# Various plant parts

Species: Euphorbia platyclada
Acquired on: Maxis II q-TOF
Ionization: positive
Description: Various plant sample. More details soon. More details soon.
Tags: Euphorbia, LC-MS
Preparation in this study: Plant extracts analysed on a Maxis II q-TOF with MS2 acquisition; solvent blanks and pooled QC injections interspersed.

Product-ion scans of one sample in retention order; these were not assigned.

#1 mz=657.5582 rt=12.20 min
mz;Abund
444.374;12
428.353;27
427.350;100
410.344;20
409.340;61
299.231;7
217.190;14
203.175;7
191.141;10
177.161;13

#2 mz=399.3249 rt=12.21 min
mz;Abund
399.319;100
383.288;14
381.308;30
273.251;10
205.190;15
203.177;12
163.146;10
161.130;10
161.092;13
149.130;14

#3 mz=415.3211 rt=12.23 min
mz;Abund
399.321;97
398.312;36
397.338;64
397.304;100
381.312;100
191.177;34
189.162;27
161.129;41
149.130;31
109.099;35

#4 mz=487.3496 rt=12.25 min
mz;Abund
471.341;85
470.330;27
469.329;37
453.330;67
345.273;100
219.206;30
205.192;28
143.067;33
139.074;26
123.115;24

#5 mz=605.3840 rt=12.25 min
mz;Abund
483.337;14
467.233;15
441.331;21
424.322;14
423.318;100
406.312;15
405.307;82
179.141;18
149.131;13
105.031;38

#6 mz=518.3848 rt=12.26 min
mz;Abund
501.350;84
483.352;73
455.347;100
442.337;21
423.319;30
313.269;69
245.134;96
227.125;62
217.192;18
191.177;31

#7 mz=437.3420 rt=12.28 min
mz;Abund
421.333;40
419.324;100
339.264;42
205.191;23
205.158;36
191.178;27
161.131;23
149.133;26
109.098;29
95.083;36

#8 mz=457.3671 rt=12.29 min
mz;Abund
457.360;100
441.362;38
441.331;37
439.348;53
423.355;38
423.326;36
421.336;17
203.175;20
189.161;23
109.099;21

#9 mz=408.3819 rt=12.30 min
mz;Abund
392.354;22
391.350;100
373.339;61
213.181;31
205.190;22
195.171;59
193.191;25
177.160;48
137.129;22
109.099;35

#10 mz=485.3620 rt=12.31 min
mz;Abund
469.325;35
468.346;21
467.343;100
453.332;8
451.315;11
449.345;7
435.316;9
411.323;10
203.179;7
191.175;7

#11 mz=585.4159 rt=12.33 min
mz;Abund
441.333;51
424.323;18
423.319;100
405.308;17
281.134;20
235.133;9
201.158;24
163.144;9
135.116;12
109.101;12

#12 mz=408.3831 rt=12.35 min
mz;Abund
392.353;20
391.351;100
373.340;57
213.182;32
195.171;48
193.192;24
191.177;17
177.161;40
163.146;18
109.099;28

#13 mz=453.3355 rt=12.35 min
mz;Abund
453.329;100
437.331;9
436.327;10
435.318;34
419.333;4
417.317;2
191.175;2
189.159;2
119.083;2
109.099;3

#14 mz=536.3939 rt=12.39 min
mz;Abund
411.319;47
221.150;100
207.134;45
203.176;34
191.176;55
189.160;97
189.123;40
161.130;32
147.115;69
133.099;36

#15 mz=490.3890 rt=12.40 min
mz;Abund
473.356;56
456.350;21
455.345;100
439.351;38
437.334;21
427.350;73
205.191;19
161.130;24
147.114;21
109.099;24

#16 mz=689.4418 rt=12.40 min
mz;Abund
457.328;10
440.316;12
439.313;68
422.306;16
421.304;92
403.292;20
381.271;7
327.226;9
201.161;9
131.047;100

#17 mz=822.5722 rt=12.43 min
mz;Abund
753.509;11
735.500;4
630.394;8
629.397;12
475.301;5
353.261;4
335.259;4
148.044;9
147.042;100
123.116;5

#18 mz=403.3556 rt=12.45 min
mz;Abund
403.350;100
386.340;12
385.339;48
219.206;13
205.191;39
181.156;9
163.145;9
149.130;10
111.078;10
109.098;14

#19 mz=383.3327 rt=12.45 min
mz;Abund
365.314;47
207.171;28
203.176;21
191.177;22
189.162;20
175.145;42
163.144;21
161.129;24
149.131;22
109.099;100

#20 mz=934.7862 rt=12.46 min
mz;Abund
477.403;8
476.402;33
459.374;6
442.369;25
441.366;100
317.280;5
235.166;5
219.207;9
205.192;12
191.176;8

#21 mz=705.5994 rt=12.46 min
mz;Abund
459.377;34
442.369;27
441.366;92
203.175;20
191.176;100
189.160;17
175.145;32
163.145;18
161.130;20
149.130;17

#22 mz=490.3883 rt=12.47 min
mz;Abund
473.353;100
472.346;15
456.350;17
455.345;86
441.329;22
439.349;26
437.334;18
427.345;16
423.318;18
205.191;22

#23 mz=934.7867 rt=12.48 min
mz;Abund
477.402;7
476.402;31
459.374;5
442.368;20
441.367;100
317.277;4
235.167;6
219.207;8
205.191;12
191.176;6

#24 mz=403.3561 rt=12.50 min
mz;Abund
403.351;100
386.343;10
385.340;41
219.207;8
205.192;38
181.155;8
149.130;7
111.078;8
109.099;11
95.083;8

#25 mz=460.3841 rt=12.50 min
mz;Abund
443.377;100
442.371;52
442.336;39
441.363;43
425.369;58
425.332;74
424.323;47
205.191;47
191.176;83
109.099;42

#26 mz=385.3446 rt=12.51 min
mz;Abund
385.339;100
205.193;27
191.176;6
179.140;10
165.124;9
149.130;6
123.115;7
111.078;12
109.099;10
95.083;7

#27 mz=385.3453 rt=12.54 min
mz;Abund
385.340;100
205.191;28
179.140;8
165.124;7
163.144;5
149.130;5
123.115;6
111.078;11
109.099;10
95.084;10

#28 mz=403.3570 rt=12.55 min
mz;Abund
403.352;100
386.344;8
385.341;36
219.207;8
205.192;44
181.155;10
163.145;8
111.078;9
109.099;12
95.084;11

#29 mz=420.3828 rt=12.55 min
mz;Abund
404.354;22
403.351;100
386.343;4
385.340;19
205.192;15
193.155;3
181.155;3
111.078;4
109.099;3
95.084;3

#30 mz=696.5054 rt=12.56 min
mz;Abund
611.456;34
441.366;100
439.352;31
425.371;50
335.250;43
259.200;26
147.115;30
133.098;27
109.099;35
107.083;27
